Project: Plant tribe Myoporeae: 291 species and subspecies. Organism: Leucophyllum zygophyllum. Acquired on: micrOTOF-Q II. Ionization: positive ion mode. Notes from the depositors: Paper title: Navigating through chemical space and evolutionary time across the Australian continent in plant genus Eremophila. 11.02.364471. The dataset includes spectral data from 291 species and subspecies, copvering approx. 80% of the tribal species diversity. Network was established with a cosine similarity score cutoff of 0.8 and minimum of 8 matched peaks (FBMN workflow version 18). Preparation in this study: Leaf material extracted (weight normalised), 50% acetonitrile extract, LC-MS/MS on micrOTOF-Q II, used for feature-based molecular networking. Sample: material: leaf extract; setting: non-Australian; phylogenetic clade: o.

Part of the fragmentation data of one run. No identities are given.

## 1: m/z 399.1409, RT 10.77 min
151.078 447
152.080 39
165.055 999
166.057 137
179.033 56
189.089 34
203.064 42
219.099 62
369.138 89
370.146 32
399.147 57

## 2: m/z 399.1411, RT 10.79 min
151.076 412
165.056 999
166.061 103
179.035 49
217.088 33
219.097 72
369.130 95
399.145 70

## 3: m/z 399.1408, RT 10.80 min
151.076 262
165.056 999
166.059 108
219.102 34
369.131 58
370.144 31
399.144 51

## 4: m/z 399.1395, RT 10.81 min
151.076 257
152.080 31
165.055 999
166.058 107
179.034 32
219.103 38
369.129 68

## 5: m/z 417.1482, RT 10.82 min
151.079 134
159.083 31
165.056 999
166.059 104
167.073 36
179.035 106
189.088 92
189.125 49
205.085 81
217.087 365
218.088 78
219.101 68
231.066 69
233.072 34
235.092 49
247.096 39
323.128 30
328.093 40
351.128 41
353.124 33
369.136 103

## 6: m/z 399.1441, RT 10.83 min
151.076 281
152.082 31
165.055 999
166.061 107
189.092 36
219.103 36
369.134 79
399.141 63

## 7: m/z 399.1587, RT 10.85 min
135.046 32
151.075 408
152.079 40
165.055 999
166.057 140
179.034 40
189.087 32
217.095 36
219.101 66
369.131 98

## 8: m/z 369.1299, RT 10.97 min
135.044 999
136.047 98
137.058 123
149.029 55
151.079 104
165.058 134
173.060 50
173.106 54
175.081 37
189.092 44
219.108 41
339.114 42
340.127 41

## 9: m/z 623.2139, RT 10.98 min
103.053 48
131.049 999
132.054 117
149.057 96
163.055 42
275.084 44
293.103 168
313.108 42
623.219 102

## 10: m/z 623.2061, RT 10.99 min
103.054 66
131.048 999
132.053 114
147.039 38
149.054 41
275.102 55
293.106 99
313.109 106

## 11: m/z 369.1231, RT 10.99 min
135.046 999
136.052 99
137.058 128
143.045 86
149.025 82
151.075 141
165.053 201
173.061 124
175.074 104
189.091 135
201.063 55
333.118 51
339.122 95

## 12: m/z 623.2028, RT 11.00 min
103.053 55
109.061 44
131.050 999
132.051 134
149.059 136
150.048 49
275.088 79
276.118 47
293.096 103
295.108 47
313.106 48
454.475 62
623.211 87

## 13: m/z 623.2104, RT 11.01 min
103.053 58
131.049 999
132.051 92
149.067 54
165.059 66
275.085 108
293.106 121
293.152 66

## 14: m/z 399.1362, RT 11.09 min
151.076 999
152.076 110
165.054 951
166.061 103
173.061 35
179.037 113
189.100 39
219.102 59
233.078 57
369.131 92
399.138 78

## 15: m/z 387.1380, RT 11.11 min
151.039 999
165.047 104
179.080 55
188.084 61
189.089 234
201.091 576
202.100 73
203.105 277
220.096 56
231.100 105
254.108 92
265.105 59
277.084 282
278.095 93
279.102 56
284.065 99
290.082 61
292.108 58
293.164 78
298.076 115
299.087 137
300.092 112
305.085 108
308.118 88
309.116 67
312.086 57
320.106 224
321.107 239
322.125 75
324.099 61
325.095 66
336.111 102
339.121 412
340.127 68
351.120 195
352.128 119

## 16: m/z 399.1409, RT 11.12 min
151.075 999
152.078 101
165.056 748
166.058 57
173.057 41
179.035 155
189.091 56
203.071 47
219.104 68
231.058 42
369.133 84
370.136 39

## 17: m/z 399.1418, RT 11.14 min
151.075 999
152.077 136
165.056 729
166.056 67
173.060 39
179.032 117
189.090 40
203.069 66
219.100 46
233.080 34
369.127 138
370.137 38
399.143 55

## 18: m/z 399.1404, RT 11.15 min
151.075 999
152.078 148
165.055 799
166.059 70
173.055 34
179.037 104
189.089 33
203.070 53
231.067 38
369.131 87
399.144 63

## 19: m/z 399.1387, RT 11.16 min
151.075 999
152.076 89
165.055 550
166.060 41
179.035 137
203.071 30
369.127 126
399.139 78

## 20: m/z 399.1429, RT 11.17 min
151.076 999
152.079 111
165.055 446
166.059 35
179.036 95
231.068 32
369.141 87

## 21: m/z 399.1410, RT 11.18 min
151.076 999
152.080 68
165.055 493
166.059 77
173.059 32
179.036 115
203.070 36
219.101 33
369.136 71
370.133 31
399.147 66

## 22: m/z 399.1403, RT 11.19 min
151.076 999
152.080 58
165.055 503
166.056 60
179.034 131
217.082 30
369.133 78
370.132 38
399.140 57

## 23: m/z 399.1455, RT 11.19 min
151.076 999
152.080 74
165.054 443
166.058 65
173.063 31
179.035 109
189.091 32
203.072 45
219.104 45
369.132 69
399.146 52

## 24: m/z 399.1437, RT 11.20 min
151.075 999
152.079 74
165.056 396
166.057 44
179.034 134
369.136 54
399.142 50

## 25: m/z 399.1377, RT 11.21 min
151.076 999
152.080 87
165.055 502
166.062 42
179.035 138
203.069 35
219.103 34
231.060 39
369.141 74

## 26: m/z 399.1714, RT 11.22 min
151.076 999
152.081 137
165.055 547
166.057 87
179.034 141
203.069 42
233.087 30
369.130 123
370.137 40

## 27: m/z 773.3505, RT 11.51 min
151.074 279
152.079 32
167.067 57
189.091 702
190.093 65
201.090 165
202.118 41
203.105 100
219.100 541
220.104 78
221.113 35
231.105 57
249.113 999
250.114 113
298.125 142
299.119 164
311.162 36
319.141 33
339.158 96
351.156 240
352.165 78
369.168 775
370.171 168

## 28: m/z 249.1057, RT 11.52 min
115.053 42
129.069 69
151.075 99
157.064 68
158.072 217
159.042 152
159.080 79
165.099 40
174.068 999
174.124 54
175.070 90
175.109 70
176.154 43
188.085 57
189.092 957
190.096 140
191.105 48
201.092 645
202.093 47
203.102 39

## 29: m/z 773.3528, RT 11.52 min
151.075 198
167.068 48
174.063 30
189.092 699
190.095 102
201.092 108
203.105 90
219.101 439
219.173 41
220.110 57
231.101 116
249.112 999
250.115 97
298.116 122
299.126 98
300.133 48
321.150 43
339.167 34
340.191 31
341.168 31
351.161 125
352.182 37
369.169 543
370.174 127
371.166 32

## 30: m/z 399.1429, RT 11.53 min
151.075 999
152.081 77
165.055 950
166.060 144
179.034 55
189.090 52
203.068 51
219.103 47
369.135 75
370.152 32
399.142 31

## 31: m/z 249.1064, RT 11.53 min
145.065 52
151.076 39
157.069 60
158.072 198
159.046 133
160.045 40
174.066 999
175.074 85
186.070 89
189.093 981
190.094 161
201.091 549
202.101 65

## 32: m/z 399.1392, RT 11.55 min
151.076 941
152.077 96
165.055 999
166.056 108
179.031 94
219.103 55
369.126 106
369.174 79

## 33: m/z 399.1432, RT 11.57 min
151.076 839
152.078 93
165.055 999
166.059 100
177.089 46
179.033 101
189.089 58
203.091 33
217.096 32
219.102 64
231.054 34
323.113 43
369.135 117
370.128 65

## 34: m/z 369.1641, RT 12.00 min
137.056 81
151.077 637
152.077 108
165.054 617
179.071 130
187.077 432
188.083 108
189.091 270
191.068 69
201.088 157
217.089 102
231.107 91
261.090 71
268.109 178
277.083 161
278.103 84
283.093 314
284.099 208
290.092 72
293.120 75
298.121 999
299.125 335
304.107 82
305.113 97
306.110 67
309.110 110
311.126 172
319.119 116
320.139 395
321.119 216
324.139 170
336.134 142
340.156 88
351.120 223
351.160 139
351.210 108

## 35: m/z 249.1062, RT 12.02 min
158.076 213
159.039 227
159.071 66
172.087 43
174.069 680
175.069 153
189.090 999
189.147 61
190.098 141
201.093 413
202.096 146

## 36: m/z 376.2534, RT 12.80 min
209.132 60
292.196 86
293.194 85
294.184 51
302.184 165
303.187 41
376.258 999

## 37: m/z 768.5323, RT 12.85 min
376.259 999
377.263 169
378.258 30
393.285 806
394.279 211
395.289 48

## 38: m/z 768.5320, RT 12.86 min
376.259 999
377.262 296
393.286 660
394.282 191
395.289 41

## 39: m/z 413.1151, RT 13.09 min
79.052 53
162.065 44
165.055 999
166.056 160
179.032 84
233.084 70
282.100 130
283.096 51
335.142 92
384.150 57
413.113 93

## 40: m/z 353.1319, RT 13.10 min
135.043 999
136.049 162
149.058 80
151.076 231
172.087 151
188.086 203
189.085 112
201.089 627
202.093 112
203.106 189
231.101 275
252.082 395
253.077 108
261.099 118
262.092 136
267.071 207
268.070 183
269.069 105
273.086 85
274.102 116
282.088 374
283.088 283
289.087 145
290.086 112
292.105 178
293.079 102
293.139 87
295.107 128
303.097 128
304.109 367
305.121 223
308.110 176
309.109 115
320.107 210
323.121 96
335.132 150
